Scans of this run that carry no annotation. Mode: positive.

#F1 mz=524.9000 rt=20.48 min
184.098=0.371, 236.119=0.046, 251.211=0.120, 252.234=0.192, 299.288=0.086, 359.420=0.065
451.124=0.442, 464.228=0.087, 480.566=0.055, 493.040=0.062, 496.189=0.094, 498.955=0.060
505.410=0.103, 506.357=1.000, 507.339=0.223, 509.110=0.110, 517.318=0.047, 524.903=0.066

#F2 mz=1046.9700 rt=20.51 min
527.459=0.076, 745.347=0.053, 746.444=0.376, 747.467=0.398, 748.330=0.105, 865.635=0.043
898.531=0.148, 899.593=1.000, 900.672=0.159, 917.334=0.080, 918.458=0.480

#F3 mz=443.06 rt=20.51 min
294.266=0.162, 322.655=0.147, 337.890=0.195, 381.709=0.143, 382.385=0.283, 383.169=1.000
398.420=0.240, 400.685=0.123, 402.301=0.127, 410.207=0.113, 414.314=0.269, 415.247=0.117
424.317=0.372, 425.340=0.248, 426.686=0.264, 427.367=0.375, 428.377=0.361, 429.322=0.120

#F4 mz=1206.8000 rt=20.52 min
683.744=0.132, 790.578=0.114, 906.662=0.162, 907.545=0.338, 916.243=0.166, 920.537=0.186
928.237=0.184, 963.329=0.120, 1045.624=0.879, 1059.663=0.503, 1060.693=0.278, 1061.798=1.000
1078.867=0.123, 1132.968=0.088, 1141.061=0.159, 1147.950=0.139, 1187.527=0.263, 1188.620=0.325

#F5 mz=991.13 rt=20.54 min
520.438=0.316, 552.202=0.342, 675.687=0.687, 690.394=0.304, 712.982=0.577, 719.948=0.574
764.585=0.288, 796.750=0.601, 829.628=0.633, 833.722=0.487, 844.959=1.000, 845.834=0.794
848.443=0.299, 916.777=0.554, 958.064=0.856, 958.707=0.972, 960.669=0.497, 972.395=0.773

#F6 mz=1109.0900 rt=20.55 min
593.411=0.198, 663.335=0.196, 751.460=0.220, 837.733=0.303, 945.327=0.453, 961.590=0.440
962.655=1.000, 963.512=0.292, 980.765=0.385, 981.529=0.254, 988.494=0.204, 1064.047=0.253
1065.411=0.540, 1066.400=0.657, 1077.159=0.628, 1077.795=0.232, 1090.020=0.314, 1090.955=0.268

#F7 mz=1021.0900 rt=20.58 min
538.440=0.179, 680.763=0.132, 777.242=0.141, 828.102=0.396, 873.096=0.721, 873.753=1.000
874.701=0.610, 877.559=0.171, 936.967=0.141, 956.478=0.594, 969.991=0.228, 970.736=0.149
971.697=0.191, 987.715=0.572, 988.477=0.488, 989.740=0.183, 991.859=0.257, 1001.680=0.253

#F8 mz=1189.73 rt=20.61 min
915.685=0.053, 1041.731=0.084, 1042.625=0.374, 1043.671=0.136, 1060.971=0.287, 1061.680=1.000
1062.611=0.346

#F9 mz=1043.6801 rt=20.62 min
599.416=0.083, 745.438=0.799, 746.589=0.135, 897.625=1.000, 898.794=0.251, 916.553=0.100

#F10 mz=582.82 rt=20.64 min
277.206=0.043, 380.405=0.125, 419.679=0.072, 427.074=0.042, 439.418=0.078, 485.526=0.042
493.147=0.040, 494.091=0.051, 500.044=0.041, 508.984=1.000, 509.969=0.384, 550.537=0.071
564.440=0.089, 565.679=0.067, 566.348=0.050

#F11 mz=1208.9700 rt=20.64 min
1061.728=0.119, 1063.076=0.259, 1063.850=1.000

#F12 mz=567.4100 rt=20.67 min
407.303=0.101, 421.308=0.568, 422.287=0.244, 435.270=0.047, 436.395=0.043, 476.390=0.258
477.373=0.076, 479.331=0.153, 480.337=0.041, 493.787=0.537, 494.394=1.000, 495.319=0.392
507.284=0.188, 508.330=0.069, 538.259=0.191, 539.339=0.070, 549.304=0.044

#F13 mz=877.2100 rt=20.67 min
375.335=0.087, 543.309=0.200, 611.156=0.064, 701.263=0.725, 703.427=0.109, 729.413=0.043
844.298=0.087, 858.700=0.178, 859.513=1.000

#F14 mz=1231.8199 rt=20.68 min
940.815=0.065, 1085.206=0.496, 1085.880=1.000, 1086.742=0.677, 1087.798=0.041

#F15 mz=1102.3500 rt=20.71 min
657.507=0.100, 803.503=0.923, 804.553=0.169, 859.386=0.044, 955.664=1.000, 956.772=0.204

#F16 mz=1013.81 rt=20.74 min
865.655=0.041, 866.896=0.510, 867.737=1.000, 868.679=0.410

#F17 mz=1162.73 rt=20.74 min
863.505=0.073, 952.335=0.051, 981.730=0.051, 1013.663=0.041, 1014.708=0.311, 1015.778=1.000
1016.810=0.107, 1017.602=0.086, 1033.799=0.064, 1097.914=0.074, 1102.755=0.057, 1104.329=0.040
1105.124=0.046, 1129.841=0.042, 1143.627=0.118

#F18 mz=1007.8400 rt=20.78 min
648.476=0.102, 662.611=0.073, 672.587=0.070, 682.349=0.124, 693.717=0.070, 724.536=0.095
808.671=0.067, 820.581=0.080, 862.672=0.065, 879.776=0.199, 895.633=0.248, 963.088=0.117
974.621=0.093, 975.572=0.158, 976.652=1.000, 977.841=0.271, 978.720=0.304, 990.558=0.108

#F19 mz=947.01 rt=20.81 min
347.080=0.429, 389.221=0.470, 391.473=0.388, 472.226=0.497, 628.437=0.771, 653.533=0.510
745.740=0.379, 749.622=0.736, 786.574=0.370, 830.526=0.628, 849.370=0.352, 911.571=0.720
914.343=1.000, 915.772=0.696, 916.573=0.363, 919.530=0.461, 928.618=0.359, 929.557=0.408

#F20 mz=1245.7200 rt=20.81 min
972.628=0.056, 1097.723=0.047, 1099.001=0.074, 1099.770=0.486, 1100.824=0.177, 1116.616=0.048
1118.574=1.000, 1187.763=0.047

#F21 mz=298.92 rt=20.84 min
94.923=0.423, 161.001=0.162, 173.213=0.285, 175.150=0.226, 187.240=0.309, 203.233=0.169
214.992=0.194, 217.004=0.198, 228.259=0.362, 239.277=0.536, 243.134=0.386, 248.308=0.253
252.954=0.369, 257.222=0.604, 266.142=0.158, 270.069=0.203, 270.959=0.449, 280.014=1.000

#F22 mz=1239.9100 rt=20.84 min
444.487=0.901, 631.320=0.159, 956.834=0.272, 984.782=0.266, 1011.670=0.183, 1032.451=0.188
1038.515=0.153, 1076.805=0.171, 1077.868=0.255, 1093.590=0.471, 1110.842=0.181, 1111.564=0.372
1112.607=0.229, 1113.785=1.000, 1203.579=0.241, 1207.933=0.193, 1208.904=0.528, 1209.943=0.541

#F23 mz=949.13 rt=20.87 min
474.128=0.745, 475.467=0.586, 488.378=0.543, 621.593=0.394, 692.853=0.463, 711.767=0.379
725.909=0.412, 821.637=0.921, 822.486=0.627, 825.556=0.481, 868.525=1.000, 869.234=0.732
876.018=0.374, 880.495=0.639, 916.835=0.399, 917.664=0.987, 918.661=0.640, 931.441=0.768

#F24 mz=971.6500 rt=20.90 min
697.509=0.041, 823.816=0.249, 824.585=0.783, 825.552=0.193, 842.656=0.257, 843.552=1.000
844.636=0.255

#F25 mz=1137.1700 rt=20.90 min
988.779=0.281, 989.696=1.000, 990.712=0.204, 1009.093=0.044, 1085.564=0.055, 1103.488=0.067
1117.489=0.082

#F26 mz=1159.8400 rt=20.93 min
715.510=0.100, 716.596=0.042, 861.475=1.000, 862.528=0.346, 1013.691=0.882, 1014.714=0.406

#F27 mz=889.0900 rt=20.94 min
576.346=0.049, 591.100=0.072, 592.227=0.164, 594.312=0.041, 609.252=0.737, 610.290=1.000
811.700=0.043, 827.505=0.118, 828.699=0.083, 855.554=0.056, 869.723=0.061, 870.409=0.070

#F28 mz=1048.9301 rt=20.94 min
399.113=0.061, 749.303=0.058, 851.511=0.090, 884.894=0.143, 886.892=0.110, 901.746=0.177
902.552=0.081, 903.730=1.000, 919.409=0.110, 974.446=0.076, 983.302=0.058, 988.249=0.114
991.231=0.128, 991.835=0.140, 1003.906=0.067, 1013.401=0.132, 1015.518=0.300, 1018.000=0.061

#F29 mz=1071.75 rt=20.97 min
923.827=0.041, 924.942=0.422, 925.755=1.000, 926.736=0.462

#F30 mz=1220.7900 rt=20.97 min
816.751=0.049, 827.715=0.054, 874.575=0.084, 921.486=0.086, 932.779=0.047, 1038.689=0.047
1039.812=0.087, 1071.648=0.046, 1073.170=0.495, 1073.815=1.000, 1074.846=0.099, 1143.669=0.056
1161.698=0.071, 1162.521=0.062, 1169.956=0.061, 1191.064=0.046, 1201.590=0.132, 1202.336=0.100

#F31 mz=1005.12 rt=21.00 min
444.351=0.122, 508.915=0.116, 579.485=0.127, 659.306=0.131, 669.690=0.337, 719.733=0.163
725.599=0.114, 729.196=0.120, 858.526=0.607, 859.540=0.833, 876.705=0.294, 921.053=0.129
969.727=0.440, 972.451=1.000, 973.539=0.933, 974.235=0.159, 975.873=0.524, 986.502=0.546

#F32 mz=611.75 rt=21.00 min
537.368=0.293, 538.312=0.289, 539.293=0.064, 551.292=0.084, 552.218=0.105, 565.344=0.251
566.642=0.146, 567.341=1.000, 568.323=0.265, 579.297=0.055, 593.152=0.101

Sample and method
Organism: Okeania lorea
Instrument: LTQ Advantage Max spectrometer
Study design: Cyanobacterial samples identified as Okeania lorea were analysed by LC-MS/MS for GNPS molecular networking.
Method: LTQ Advantage Max
Dataset: Cyanobacteria, Okeania lorea
Accession: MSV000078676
